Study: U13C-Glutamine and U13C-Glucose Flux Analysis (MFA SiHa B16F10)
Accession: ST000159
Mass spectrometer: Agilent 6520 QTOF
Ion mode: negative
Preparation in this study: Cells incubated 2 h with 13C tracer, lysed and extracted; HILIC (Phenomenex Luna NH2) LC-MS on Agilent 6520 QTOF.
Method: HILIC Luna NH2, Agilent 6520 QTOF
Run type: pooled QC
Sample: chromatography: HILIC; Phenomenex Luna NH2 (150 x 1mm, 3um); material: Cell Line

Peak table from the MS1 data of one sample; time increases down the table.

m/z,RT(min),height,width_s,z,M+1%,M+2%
284.035,3.84,1.6e3,7,-,-,-
157.123,3.84,1.4e3,54,-,-,-
277.120,3.84,1.2e3,10,-,-,-
301.216,3.85,3.6e3,23,-,-,-
686.475,3.85,3.4e3,31,-,-,-
353.149,3.85,2.1e3,22,-,-,-
270.253,3.85,2.0e3,10,-,-,-
765.549,3.85,1.8e3,7,-,-,-
489.317,3.85,1.3e3,9,-,-,-
759.552,3.87,3.9e3,24,1,67,-
698.556,3.87,3.2e3,32,-,-,-
377.235,3.87,2.4e3,24,-,-,-
271.229,3.87,2.0e3,24,-,-,-
509.318,3.87,1.9e3,17,-,-,-
95.014,3.87,1.6e3,84,-,-,-
295.263,3.87,1.4e3,15,-,-,-
305.044,3.87,1.4e3,11,-,-,-
757.550,3.89,3.5e3,26,-,-,-
241.074,3.89,2.7e3,24,-,-,-
470.349,3.89,2.4e3,24,-,-,-
376.144,3.89,2.3e3,27,-,-,-
496.345,3.89,1.4e3,8,-,-,-
758.559,3.90,3.3e3,28,-,-,-
838.560,3.90,2.9e3,34,-,-,-
376.149,3.90,2.3e3,11,-,-,-
599.231,3.90,1.5e3,41,-,-,-
841.562,3.92,1.4e3,40,-,-,-
290.056,3.92,1.2e3,17,-,-,-
814.558,3.94,2.5e3,40,1,56,-
699.559,3.94,1.6e3,27,-,-,-
457.308,3.94,1.2e3,13,-,-,-
399.116,3.95,3.5e3,105,-,-,-
267.233,3.95,3.1e3,25,-,-,-
780.556,3.95,2.4e3,43,-,-,-
481.316,3.95,2.2e3,9,-,-,-
886.607,3.95,1.5e3,7,-,-,-
61.990,3.95,1.2e3,30,-,-,-
442.319,3.97,2.5e3,25,-,-,-
885.624,3.97,1.7e3,13,-,-,-
277.217,3.97,1.4e3,24,-,-,-
